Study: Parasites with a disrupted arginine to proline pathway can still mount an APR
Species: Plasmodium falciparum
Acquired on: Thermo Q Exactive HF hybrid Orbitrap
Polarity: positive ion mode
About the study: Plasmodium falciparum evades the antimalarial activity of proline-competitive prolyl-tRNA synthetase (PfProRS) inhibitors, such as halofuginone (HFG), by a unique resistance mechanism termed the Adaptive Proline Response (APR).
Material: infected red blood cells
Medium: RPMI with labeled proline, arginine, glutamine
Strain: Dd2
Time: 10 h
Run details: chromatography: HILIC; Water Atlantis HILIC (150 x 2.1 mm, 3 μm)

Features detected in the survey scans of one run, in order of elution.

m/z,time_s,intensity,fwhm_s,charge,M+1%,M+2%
102.055,387,3.9e5,2,-,-,-
203.052,388,1.7e6,4,1,7,-
196.169,388,4.1e6,6,-,-,-
334.237,388,1.1e6,12,1,21,-
194.115,388,6.6e5,2,-,-,-
264.232,388,3.9e5,4,1,19,-
246.206,389,4.6e5,5,1,14,-
144.982,389,1.5e6,1,-,-,-
322.237,389,4.4e5,4,1,21,-
124.087,390,2.4e6,2,-,-,-
293.084,390,1.1e6,8,1,12,-
194.115,390,6.8e5,10,-,-,-
196.169,390,4.0e6,3,1,13,-
195.088,390,5.1e5,4,-,-,-
144.982,390,1.4e6,2,-,-,-
376.284,390,5.5e5,11,-,-,-
165.113,391,1.3e6,8,1,9,-
350.268,391,1.2e6,10,1,21,2
194.154,391,4.4e5,2,-,-,-
100.075,391,3.7e6,2,-,-,-
158.027,391,1.7e6,2,-,-,-
101.071,392,4.6e5,3,-,-,-
144.982,392,1.3e6,1,-,-,-
320.221,392,9.9e5,12,-,-,-
116.107,392,3.9e5,5,-,-,-
146.980,392,5.7e5,1,-,-,-
100.076,393,3.5e6,2,-,-,-
196.169,393,3.9e6,5,-,-,-
158.027,393,1.8e6,7,-,-,-
118.065,393,7.0e5,3,-,-,-
336.253,394,1.3e6,5,1,21,2
116.107,394,4.7e5,2,-,-,-
124.087,394,3.6e6,5,-,-,-
171.149,394,6.9e5,23,1,11,-
101.071,394,6.3e5,1,-,-,-
143.118,395,7.8e5,4,-,-,-
141.000,395,6.4e5,2,-,-,-
144.982,395,1.3e6,4,-,-,-
74.096,395,7.1e5,7,-,-,-
102.128,395,6.7e5,18,-,-,-
146.980,395,6.3e5,6,-,-,-
118.065,395,7.2e5,5,-,-,-
101.071,395,7.0e5,2,-,-,-
124.087,396,3.8e6,3,-,-,-
116.107,396,4.4e5,1,-,-,-
194.154,396,4.1e5,13,-,-,-
216.085,396,1.1e6,9,-,-,-
100.076,396,3.6e6,5,-,-,-
116.107,396,4.9e5,3,1,7,-
195.088,396,4.3e5,4,-,-,-
141.000,397,6.0e5,4,-,-,-
216.085,397,1.0e6,4,-,-,-
144.982,397,1.1e6,3,-,-,-
101.071,397,8.6e5,4,1,5,-
143.118,397,7.7e5,3,1,9,-
74.096,397,7.2e5,2,-,-,-
100.112,397,5.6e5,6,1,7,-
336.289,397,1.5e6,9,1,22,-
101.071,398,7.9e5,2,1,5,-
232.190,398,4.5e5,5,1,14,-
114.066,399,4.2e5,2,-,-,-
155.154,399,4.4e5,5,1,13,-
792.589,399,4.2e5,5,1,49,-
100.075,399,3.1e6,6,-,-,-
74.096,400,5.8e5,2,-,-,-
766.573,400,2.2e6,3,1,50,-
794.604,400,8.6e5,5,1,48,-
124.087,400,3.9e6,6,-,-,-
308.221,400,4.3e5,4,1,21,-
114.066,401,7.8e5,3,1,5,-
143.118,401,5.8e5,2,-,-,-
199.189,401,5.4e5,1,-,-,-
86.950,401,5.2e5,2,-,-,-
796.583,401,1.4e6,4,1,45,-
101.071,401,6.4e5,4,-,-,-
796.619,401,5.9e5,3,1,39,9
772.619,401,5.2e5,6,1,48,15
770.605,401,4.7e5,3,1,54,-
184.073,402,1.1e6,4,-,-,-
794.568,402,8.9e5,4,1,48,-
86.950,402,9.8e5,3,-,-,-
87.062,402,4.7e5,4,-,-,-
102.128,402,4.5e5,4,-,-,-
158.027,402,1.2e6,1,-,-,-
87.398,402,8.5e5,1,-,-,-
87.622,402,7.2e5,1,-,-,-
205.097,403,1.3e6,2,1,12,-
768.589,403,1.5e6,3,1,46,-
188.070,403,8.2e5,3,1,13,-
798.599,403,5.2e5,4,1,57,-
74.096,403,4.6e5,3,-,-,-
744.589,403,2.8e6,3,1,57,14
86.951,403,7.2e5,4,-,-,-
778.536,403,5.5e5,3,1,47,-
87.622,403,2.4e6,3,-,-,-
742.573,403,1.4e6,3,1,54,-
87.510,403,1.1e6,4,-,-,-
87.734,403,1.1e6,3,-,-,-
197.151,403,6.3e5,3,-,-,-
768.553,403,6.0e5,3,1,43,-
